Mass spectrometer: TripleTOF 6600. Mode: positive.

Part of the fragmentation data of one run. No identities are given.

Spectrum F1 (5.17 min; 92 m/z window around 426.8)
{"m_z": [173.125,187.141,201.120,301.184,394.727,395.227,410.717,419.250,419.502,419.753,422.917,423.251,487.287,506.266,520.964,521.303,588.333,589.332],
 "ab": [38,17,21,16,93,34,29,100,62,29,23,16,19,37,15,15,76,20]}

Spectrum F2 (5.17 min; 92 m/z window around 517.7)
{"m_z": [136.073,187.140,215.135,441.799,442.799,445.793,488.261,506.268,529.223,529.551,558.662,558.993,559.333,559.664,674.386,686.338,730.422,730.928],
 "ab": [8,7,4,11,4,6,4,6,9,8,100,76,40,15,4,4,5,6]}

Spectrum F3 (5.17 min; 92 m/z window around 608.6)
{"m_z": [129.098,301.180,534.790,572.002,586.806,587.300,588.333,589.328,604.819,610.797,611.306,633.866,634.373,649.315,654.374,705.351,767.463,986.524],
 "ab": [15,16,16,15,37,21,100,17,19,21,18,58,50,22,29,15,18,29]}

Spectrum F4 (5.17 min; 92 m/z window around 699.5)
{"m_z": [136.071,345.142,607.766,652.255,657.617,662.356,671.308,672.307,672.336,673.307,701.411,716.892,717.406,898.393,1008.479,1052.474,1069.471,1070.482],
 "ab": [30,25,25,20,25,18,100,35,19,19,17,27,30,20,18,22,53,18]}

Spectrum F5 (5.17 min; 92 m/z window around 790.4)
{"m_z": [136.073,301.184,345.142,749.380,788.447,789.447,810.428,811.367,820.428,820.456,821.426,837.480,837.988,838.492,1051.456,1052.472,1069.470,1070.480],
 "ab": [25,12,14,11,100,34,15,12,34,14,18,25,30,14,12,11,16,9]}

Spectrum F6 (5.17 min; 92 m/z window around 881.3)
{"m_z": [659.647,747.565,758.369,770.404,790.381,838.479,848.989,849.475,858.384,870.479,877.925,878.429,901.382,902.387,904.456,927.497,927.521,1187.671],
 "ab": [49,61,83,68,56,94,67,58,56,82,66,94,100,71,52,68,70,49]}

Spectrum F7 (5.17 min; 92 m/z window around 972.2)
{"m_z": [672.410,743.322,746.491,766.469,779.650,782.827,783.460,797.989,803.483,810.496,820.317,833.496,837.593,842.312,862.883,880.336,953.445,974.541],
 "ab": [54,71,57,65,58,73,73,55,59,81,59,67,67,60,91,61,100,73]}

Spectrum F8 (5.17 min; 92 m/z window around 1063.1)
{"m_z": [686.343,687.370,748.677,749.365,756.363,777.590,825.468,847.345,869.475,902.411,909.409,912.410,920.726,935.766,955.446,957.426,1087.568,1187.602],
 "ab": [40,42,39,47,47,53,49,55,50,68,40,52,52,52,53,44,100,59]}

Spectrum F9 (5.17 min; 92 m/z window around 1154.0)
{"m_z": [755.459,835.566,873.399,888.922,928.479,931.801,936.340,963.282,1079.428,1123.512,1123.549,1123.975,1124.054,1124.518,1124.584,1126.587,1135.551,1146.006],
 "ab": [61,54,44,56,45,53,46,62,82,96,100,62,83,67,50,67,59,50]}

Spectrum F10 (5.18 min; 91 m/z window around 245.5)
{"m_z": [223.062,245.185,246.188,276.134],
 "ab": [2,100,13,3]}

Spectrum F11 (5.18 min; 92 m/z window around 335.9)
{"m_z": [281.051,282.050,283.051,297.079,298.081,299.069,301.140,308.085,312.005,327.198,336.939,340.698,343.702,349.180,355.064,371.096,372.099,379.545],
 "ab": [100,25,20,80,20,23,25,15,19,9,6,8,6,46,7,13,6,6]}

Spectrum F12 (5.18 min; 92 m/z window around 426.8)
{"m_z": [173.126,201.121,234.121,262.117,301.185,385.722,388.213,394.729,395.230,395.728,410.715,419.248,419.500,419.752,443.190,506.268,588.331,589.333],
 "ab": [34,22,9,9,13,11,12,100,37,8,18,36,27,13,24,21,73,22]}

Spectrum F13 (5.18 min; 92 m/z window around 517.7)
{"m_z": [132.100,136.074,182.079,187.141,215.134,441.799,442.798,445.793,478.273,486.246,488.263,506.265,558.665,558.994,559.337,601.818,651.356,988.496],
 "ab": [13,17,11,34,15,30,12,12,16,11,12,14,100,98,38,22,12,11]}

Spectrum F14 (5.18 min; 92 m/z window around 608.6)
{"m_z": [356.066,566.334,571.990,573.276,587.310,588.329,589.332,595.817,610.795,633.865,633.894,634.370,640.304,640.818,649.321,651.338,656.361,705.354],
 "ab": [11,12,12,12,14,100,23,12,14,15,11,18,15,16,13,12,16,12]}

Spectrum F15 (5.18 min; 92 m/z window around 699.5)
{"m_z": [136.072,187.140,345.147,628.754,659.281,671.316,703.268,707.304,715.335,716.897,717.398,717.425,717.896,728.390,968.423,1026.538,1027.519,1070.468],
 "ab": [32,17,17,15,15,25,18,15,21,100,41,40,22,23,15,19,19,33]}

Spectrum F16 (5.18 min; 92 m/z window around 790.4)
{"m_z": [136.073,301.181,345.138,788.453,789.447,790.449,810.433,820.423,821.431,837.497,837.999,838.505,897.398,968.428,1051.462,1052.450,1069.469,1070.471],
 "ab": [21,13,14,100,41,7,11,15,8,14,12,8,7,9,15,10,16,8]}

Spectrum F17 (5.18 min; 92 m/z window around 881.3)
{"m_z": [726.312,786.315,788.437,825.436,837.488,842.417,848.480,849.483,852.400,856.493,856.964,864.351,870.453,901.382,901.443,902.391,923.371,927.495],
 "ab": [29,40,29,36,39,29,51,26,26,41,32,27,27,100,34,76,47,41]}

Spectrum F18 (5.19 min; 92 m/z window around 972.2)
{"m_z": [168.063,289.146,707.572,708.688,723.667,752.105,778.570,780.794,781.494,788.514,800.288,808.223,812.685,813.404,825.505,837.366,861.438,863.440],
 "ab": [50,49,57,51,48,66,100,50,53,54,68,75,54,54,48,48,56,63]}

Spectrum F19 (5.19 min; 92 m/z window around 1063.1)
{"m_z": [709.591,755.502,780.115,801.325,819.996,820.537,825.037,832.609,839.472,862.508,869.594,889.339,896.433,900.820,913.505,914.414,991.500,1069.546],
 "ab": [76,65,89,81,100,68,68,69,83,75,75,76,86,67,67,67,80,73]}

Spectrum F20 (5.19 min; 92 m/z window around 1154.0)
{"m_z": [820.565,865.862,881.385,882.839,895.340,912.777,926.440,948.357,961.781,964.636,981.747,1009.178,1123.520,1124.024,1124.543,1134.526,1135.028,1147.512],
 "ab": [26,31,23,23,29,31,24,40,36,40,24,25,100,43,37,44,50,33]}

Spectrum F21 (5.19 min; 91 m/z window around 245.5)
{"m_z": [245.185,246.188],
 "ab": [100,12]}

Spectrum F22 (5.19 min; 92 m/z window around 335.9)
{"m_z": [281.049,282.049,283.045,283.058,297.081,298.081,299.063,300.870,301.139,308.089,312.004,313.903,340.699,343.702,349.181,355.069,363.162,371.101],
 "ab": [100,29,11,6,72,19,24,7,29,18,18,6,11,7,21,9,12,10]}

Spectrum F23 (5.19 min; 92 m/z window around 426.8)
{"m_z": [173.126,201.121,234.122,262.116,301.186,385.723,388.215,394.730,395.231,410.718,419.251,419.503,426.163,443.191,444.195,506.268,588.332,589.333],
 "ab": [19,12,35,36,9,5,9,54,19,6,9,5,7,100,23,7,37,10]}

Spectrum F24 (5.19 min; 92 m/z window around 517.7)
{"m_z": [132.100,136.073,187.142,215.136,439.803,441.800,442.798,443.795,445.791,459.810,481.136,488.266,558.663,558.991,601.820,602.323,651.354,988.504],
 "ab": [19,13,38,13,13,100,38,20,29,20,14,14,31,15,31,17,19,14]}

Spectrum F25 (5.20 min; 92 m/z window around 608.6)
{"m_z": [233.157,320.183,441.800,481.123,571.999,573.278,588.328,589.338,590.327,640.310,640.336,640.814,641.314,648.812,651.289,798.888,960.430,1029.457],
 "ab": [14,14,22,16,18,14,100,34,20,45,18,40,17,18,15,14,18,18]}

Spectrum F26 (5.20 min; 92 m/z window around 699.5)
{"m_z": [136.074,182.080,628.645,651.336,672.312,716.900,717.399,717.431,717.920,718.410,720.311,727.888,728.387,736.379,771.397,988.490,1026.516,1069.468],
 "ab": [21,15,13,19,19,100,57,15,21,17,15,15,17,14,15,20,19,18]}

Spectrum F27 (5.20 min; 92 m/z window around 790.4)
{"m_z": [136.075,345.141,593.654,770.437,788.447,788.504,789.447,810.425,812.363,820.422,821.431,879.359,969.434,1051.455,1052.464,1069.476,1070.486,1071.475],
 "ab": [27,13,8,11,100,9,55,20,9,16,15,8,12,22,11,24,10,11]}

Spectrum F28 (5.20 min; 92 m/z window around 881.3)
{"m_z": [400.181,513.263,542.277,603.229,638.211,641.323,815.333,901.403,902.383,912.489,923.374,926.347,992.398,1027.514,1072.442,1156.495,1173.484,1174.473],
 "ab": [55,58,60,66,54,72,73,100,60,69,86,58,81,55,74,63,78,54]}

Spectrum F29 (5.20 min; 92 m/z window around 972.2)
{"m_z": [497.106,687.996,738.180,758.628,770.655,772.924,804.550,813.518,814.047,829.480,871.883,888.547,897.341,898.402,906.637,917.293,918.372,943.470],
 "ab": [71,100,69,79,79,71,72,91,73,69,84,76,86,86,72,77,67,78]}

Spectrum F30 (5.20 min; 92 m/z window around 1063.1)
{"m_z": [487.150,689.755,714.560,754.806,758.597,762.693,823.456,826.219,832.492,838.443,838.559,839.594,852.371,890.535,900.449,908.882,913.913,929.533],
 "ab": [100,69,78,64,60,65,75,63,76,76,68,59,60,87,53,53,80,53]}

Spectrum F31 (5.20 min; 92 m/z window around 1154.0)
{"m_z": [465.193,487.147,723.568,890.437,892.774,915.338,915.456,917.470,917.899,930.008,941.480,1012.598,1019.853,1025.705,1123.529,1124.011,1124.049,1124.526],
 "ab": [46,57,44,77,53,57,43,43,100,43,54,60,53,68,91,47,75,63]}

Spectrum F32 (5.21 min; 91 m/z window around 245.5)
{"m_z": [223.062,241.073,245.185,246.187],
 "ab": [3,3,100,13]}

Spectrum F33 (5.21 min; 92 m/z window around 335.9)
{"m_z": [281.048,282.048,283.044,297.080,298.082,299.058,299.077,300.065,300.873,301.140,308.086,312.004,313.901,340.701,349.178,355.066,363.158,370.210],
 "ab": [100,23,15,65,20,9,15,6,7,20,16,17,8,7,9,10,12,7]}

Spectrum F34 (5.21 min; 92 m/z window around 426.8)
{"m_z": [120.078,173.126,234.122,235.124,262.118,263.119,329.147,388.215,394.728,395.229,409.136,425.178,426.164,443.190,444.194,445.192,465.169,588.333],
 "ab": [4,4,38,5,42,6,5,4,10,4,4,4,8,100,23,4,4,9]}

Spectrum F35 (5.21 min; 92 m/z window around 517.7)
{"m_z": [132.099,187.140,439.803,441.797,442.799,443.800,445.795,446.790,459.814,478.265,481.133,482.822,488.271,497.103,601.818,602.323,651.359,988.507],
 "ab": [16,38,15,100,47,25,37,11,14,17,36,12,18,19,21,11,16,10]}

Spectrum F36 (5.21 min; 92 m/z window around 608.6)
{"m_z": [182.077,355.066,481.138,482.136,587.294,588.332,589.339,631.306,640.309,640.333,640.817,641.325,648.305,655.071,798.386,798.887,815.334,1047.465],
 "ab": [42,43,97,41,72,100,53,46,98,42,90,87,54,45,40,53,67,55]}

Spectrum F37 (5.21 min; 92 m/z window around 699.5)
{"m_z": [101.068,136.072,182.079,215.102,400.180,481.137,513.258,670.277,671.289,700.305,701.317,716.899,717.407,720.320,727.895,815.343,816.347,1026.527],
 "ab": [23,52,100,23,50,27,26,21,23,50,26,70,46,28,21,43,39,22]}

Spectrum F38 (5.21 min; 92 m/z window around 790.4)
{"m_z": [136.072,345.138,481.134,607.772,647.545,695.216,706.902,762.340,768.370,788.450,789.451,810.420,838.000,968.423,1051.477,1069.462,1070.468,1070.494],
 "ab": [27,17,19,12,12,11,12,12,13,100,38,25,18,16,18,24,20,15]}

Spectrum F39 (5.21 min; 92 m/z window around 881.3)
{"m_z": [182.079,283.123,301.110,329.143,400.178,414.190,513.262,613.275,641.321,700.309,815.335,816.339,943.400,1072.451,1073.455,1173.479,1174.490,1175.486],
 "ab": [58,29,36,45,77,33,53,25,54,37,49,34,48,42,27,100,66,30]}

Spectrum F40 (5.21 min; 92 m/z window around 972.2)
{"m_z": [497.107,564.237,723.453,723.637,731.758,739.510,793.160,851.563,865.310,880.346,903.000,927.496,929.536,948.506,958.186,966.521,971.518,991.424],
 "ab": [60,54,72,78,50,68,58,54,55,86,56,50,69,51,58,58,100,52]}

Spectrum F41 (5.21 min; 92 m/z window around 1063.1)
{"m_z": [465.176,487.142,776.608,827.195,829.518,847.437,860.639,864.322,869.473,894.149,896.445,909.045,933.868,951.232,1012.622,1030.590,1116.942,1126.592],
 "ab": [72,59,42,53,38,58,44,39,39,40,100,45,46,54,48,48,50,45]}

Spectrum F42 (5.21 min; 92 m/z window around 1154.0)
{"m_z": [465.169,487.158,829.492,854.319,880.717,882.890,918.686,927.955,970.192,972.494,990.807,1008.792,1030.277,1123.512,1124.527,1173.504,1174.478,1174.529],
 "ab": [86,55,53,44,37,50,38,41,47,47,37,37,43,73,95,83,100,46]}

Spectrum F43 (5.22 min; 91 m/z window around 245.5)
{"m_z": [107.047,149.021,182.958,207.029,217.103,223.062,223.986,241.073,241.573,245.185,246.186,249.053,250.076,267.060,279.157,281.048],
 "ab": [3,3,3,2,2,7,2,11,2,100,13,2,3,4,3,3]}

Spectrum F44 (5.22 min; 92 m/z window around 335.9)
{"m_z": [258.860,272.877,281.048,282.050,283.045,297.079,298.079,299.067,300.069,301.139,308.085,312.007,313.900,355.061,363.159,368.204,370.212,371.097],
 "ab": [6,6,100,26,16,73,17,28,6,24,16,16,8,7,7,6,7,7]}

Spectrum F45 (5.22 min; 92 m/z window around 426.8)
{"m_z": [120.079,217.094,234.122,235.124,262.117,263.119,329.147,388.212,394.729,409.135,420.226,425.178,426.165,443.191,444.195,445.195,465.169,588.330],
 "ab": [4,3,37,5,39,6,5,5,3,4,3,3,7,100,25,4,5,2]}

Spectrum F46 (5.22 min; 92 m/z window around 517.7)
{"m_z": [187.142,263.139,312.153,330.158,439.799,441.797,442.798,443.802,445.792,479.213,481.135,482.829,486.249,488.257,497.107,502.239,504.257,506.269],
 "ab": [18,21,22,13,14,100,33,20,37,26,47,13,13,18,27,14,11,12]}

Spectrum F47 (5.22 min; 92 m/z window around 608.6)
{"m_z": [136.072,182.078,329.145,400.178,481.134,513.258,514.261,613.283,624.284,640.307,641.318,648.299,700.313,815.347,816.336,926.373,943.392,944.395],
 "ab": [23,80,18,40,39,29,26,23,19,24,51,26,42,100,24,24,37,20]}

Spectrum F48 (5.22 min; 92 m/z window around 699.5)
{"m_z": [101.069,129.101,136.072,165.051,182.078,215.098,230.076,301.108,329.140,400.177,513.262,700.297,700.320,716.896,815.338,816.337,926.364,943.389],
 "ab": [20,20,68,43,100,33,25,32,42,56,32,21,20,19,78,35,21,22]}

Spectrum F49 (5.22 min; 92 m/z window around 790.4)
{"m_z": [329.141,400.176,457.180,513.264,614.683,664.267,723.670,768.379,788.443,789.449,815.336,820.417,827.406,873.369,874.368,968.433,1069.451,1151.511],
 "ab": [33,27,32,28,25,24,29,26,100,52,33,39,26,42,23,25,33,24]}

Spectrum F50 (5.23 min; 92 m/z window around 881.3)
{"m_z": [182.078,283.126,301.110,329.141,400.180,414.195,513.263,641.320,700.309,815.336,816.343,881.022,926.373,943.390,992.411,1072.439,1173.489,1174.493],
 "ab": [45,24,27,49,74,32,47,43,34,47,20,20,20,30,21,31,100,54]}

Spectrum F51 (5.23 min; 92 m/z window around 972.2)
{"m_z": [481.138,487.156,585.232,749.582,776.970,798.777,817.339,825.313,862.532,893.894,912.226,925.376,926.365,929.273,933.297,941.579,944.402,945.310],
 "ab": [63,51,60,61,60,51,63,64,58,54,60,100,53,50,50,61,56,51]}

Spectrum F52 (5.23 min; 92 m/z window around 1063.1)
{"m_z": [364.148,465.166,465.183,487.151,816.274,851.616,868.856,902.616,911.860,915.420,935.184,945.355,983.247,999.508,1028.522,1055.404,1098.242,1173.483],
 "ab": [41,48,59,100,42,43,66,45,50,45,55,46,41,42,53,67,66,51]}

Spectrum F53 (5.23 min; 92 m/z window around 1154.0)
{"m_z": [329.149,465.167,466.173,487.155,488.160,641.342,804.329,902.042,911.783,1019.193,1123.511,1147.532,1155.503,1173.457,1173.518,1174.490,1175.513,1176.469],
 "ab": [27,100,33,68,28,28,26,30,40,29,31,27,40,45,73,54,28,26]}

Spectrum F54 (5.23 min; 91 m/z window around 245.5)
{"m_z": [107.046,149.020,182.960,205.083,207.030,208.940,217.103,223.061,223.985,241.071,245.185,246.186,249.053,250.077,259.082,267.061,279.156,281.048],
 "ab": [6,7,9,5,8,5,7,19,7,23,100,14,6,6,12,15,6,11]}

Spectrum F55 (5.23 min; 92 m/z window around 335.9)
{"m_z": [258.858,281.049,282.048,283.046,297.079,298.081,299.067,300.063,301.139,302.146,308.086,312.006,312.154,313.901,355.068,368.205,370.206,371.097],
 "ab": [6,100,27,16,76,23,29,6,28,5,17,16,5,6,7,6,6,10]}

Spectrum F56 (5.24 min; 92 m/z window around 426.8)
{"m_z": [120.079,217.095,234.122,235.124,262.117,263.119,329.147,388.212,389.215,409.133,420.223,425.178,426.165,443.192,444.195,445.194,465.171],
 "ab": [4,4,35,4,36,5,4,9,2,3,3,3,7,100,24,4,6]}

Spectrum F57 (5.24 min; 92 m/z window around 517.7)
{"m_z": [189.085,199.069,217.080,263.140,284.158,312.154,313.155,330.164,441.798,442.799,445.793,461.200,479.215,480.220,481.212,488.264,495.207,501.195],
 "ab": [9,11,21,47,7,60,10,37,27,9,8,9,100,20,7,7,12,12]}

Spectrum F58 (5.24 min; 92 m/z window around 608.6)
{"m_z": [101.069,136.074,182.080,215.101,329.144,400.174,414.196,481.139,513.257,613.282,641.325,642.318,700.308,815.333,816.343,926.370,943.396,1173.487],
 "ab": [20,26,100,18,29,55,20,22,36,26,37,23,51,86,24,19,50,22]}

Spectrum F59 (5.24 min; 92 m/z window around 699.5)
{"m_z": [101.069,136.073,165.053,182.078,187.104,215.099,230.075,301.111,329.142,400.177,513.264,670.771,684.771,700.309,701.310,815.334,816.344,849.350],
 "ab": [27,60,32,100,22,36,22,23,42,58,32,23,20,49,25,93,35,26]}

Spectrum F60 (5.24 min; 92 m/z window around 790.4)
{"m_z": [329.139,400.183,641.329,657.287,668.737,768.361,788.447,804.340,815.336,816.338,873.352,874.359,891.358,946.407,1003.460,1059.456,1151.504,1151.998],
 "ab": [65,73,66,43,38,38,89,60,100,45,64,42,40,54,41,38,50,41]}

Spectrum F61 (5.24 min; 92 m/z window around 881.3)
{"m_z": [182.079,283.127,301.112,329.141,400.178,414.194,513.264,641.323,700.307,815.335,880.696,891.362,926.372,943.397,1072.441,1073.446,1173.488,1174.490],
 "ab": [50,28,30,52,74,24,47,43,36,46,21,21,24,43,31,22,100,57]}

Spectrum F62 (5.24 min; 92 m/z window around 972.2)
{"m_z": [481.143,487.145,792.227,827.269,830.148,832.211,872.411,882.200,884.915,885.288,896.228,912.277,914.236,917.234,922.972,949.279,954.410,970.263],
 "ab": [76,73,56,57,60,62,61,64,81,59,54,55,100,65,68,74,54,77]}

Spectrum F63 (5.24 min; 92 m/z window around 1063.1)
{"m_z": [263.142,465.181,466.177,501.187,844.119,852.417,888.510,905.004,906.634,909.861,910.219,920.251,937.167,945.281,958.592,960.134,961.729,1072.400],
 "ab": [37,100,49,54,39,44,45,59,41,36,41,36,41,42,42,37,56,37]}

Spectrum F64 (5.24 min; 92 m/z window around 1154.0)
{"m_z": [400.185,465.171,487.146,806.398,899.505,901.776,912.313,919.415,944.392,968.985,988.628,1000.739,1001.328,1033.922,1073.122,1173.467,1173.502,1175.487],
 "ab": [27,100,35,26,32,34,34,25,25,25,26,26,26,26,27,66,37,28]}

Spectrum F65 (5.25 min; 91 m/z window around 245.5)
{"m_z": [149.021,182.960,205.085,207.030,216.109,217.105,223.060,223.986,235.083,240.109,241.069,245.184,248.108,259.085,259.584,267.070,279.156,281.049],
 "ab": [20,16,16,20,44,21,48,15,20,36,18,74,15,100,20,71,21,22]}

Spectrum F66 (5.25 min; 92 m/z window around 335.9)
{"m_z": [150.056,207.076,281.049,282.049,283.046,297.081,298.083,299.066,301.139,308.088,312.006,312.154,330.166,333.660,334.159,352.628,370.202,371.100],
 "ab": [8,8,100,29,16,64,18,29,25,18,18,14,17,52,16,11,11,9]}

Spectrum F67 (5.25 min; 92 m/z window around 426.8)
{"m_z": [120.079,182.079,217.094,234.122,235.123,262.117,263.118,329.147,388.211,389.215,409.136,423.244,425.180,426.162,443.193,444.193,445.196,465.172],
 "ab": [3,2,3,33,4,36,6,5,14,3,3,3,3,6,100,24,4,5]}

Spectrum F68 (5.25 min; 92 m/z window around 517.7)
{"m_z": [150.055,189.084,199.069,217.080,263.141,264.142,284.157,312.154,313.156,330.164,331.165,441.799,461.204,479.215,480.218,481.216,495.211,501.194],
 "ab": [5,7,10,19,44,6,7,55,9,38,6,5,8,100,22,7,10,10]}

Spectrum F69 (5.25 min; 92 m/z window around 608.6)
{"m_z": [136.074,182.078,215.100,329.138,400.179,485.273,489.105,513.261,587.273,613.283,641.319,700.304,815.334,816.328,841.854,943.392,944.398,1173.508],
 "ab": [22,100,18,27,59,20,22,57,20,23,50,34,81,29,19,42,23,28]}

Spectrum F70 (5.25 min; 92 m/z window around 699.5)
{"m_z": [136.072,165.052,182.078,215.100,301.110,329.141,371.187,400.178,442.224,460.236,513.262,666.305,667.318,688.289,700.312,815.337,816.338,943.388],
 "ab": [27,17,56,16,13,24,18,25,27,22,17,100,32,31,27,43,17,15]}

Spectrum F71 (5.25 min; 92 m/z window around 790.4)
{"m_z": [215.103,312.153,329.143,457.170,479.219,489.144,569.046,618.963,657.968,666.250,684.156,705.945,714.163,715.040,786.387,788.443,797.383,837.980],
 "ab": [62,83,70,100,50,59,57,61,50,82,58,56,52,50,72,52,72,66]}

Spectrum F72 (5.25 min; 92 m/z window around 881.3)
{"m_z": [182.079,283.125,301.113,329.143,400.180,414.194,513.261,641.322,700.314,815.333,881.027,926.375,943.391,944.395,1072.434,1073.440,1173.490,1174.484],
 "ab": [40,26,26,47,75,24,39,35,36,43,18,22,36,18,38,20,100,51]}

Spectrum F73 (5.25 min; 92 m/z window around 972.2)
{"m_z": [473.134,474.166,517.163,764.180,782.919,844.705,848.311,857.192,875.254,877.279,886.508,896.249,911.273,919.296,922.278,934.297,969.235,995.380],
 "ab": [72,63,58,100,54,56,81,56,57,57,63,73,58,100,58,59,66,60]}

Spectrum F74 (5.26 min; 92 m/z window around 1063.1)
{"m_z": [312.149,397.142,414.194,487.179,501.196,501.219,838.846,847.927,876.904,880.844,881.914,908.656,911.681,920.816,930.860,936.188,944.622,958.229],
 "ab": [61,59,78,65,75,77,100,75,66,59,73,56,67,60,90,68,61,61]}
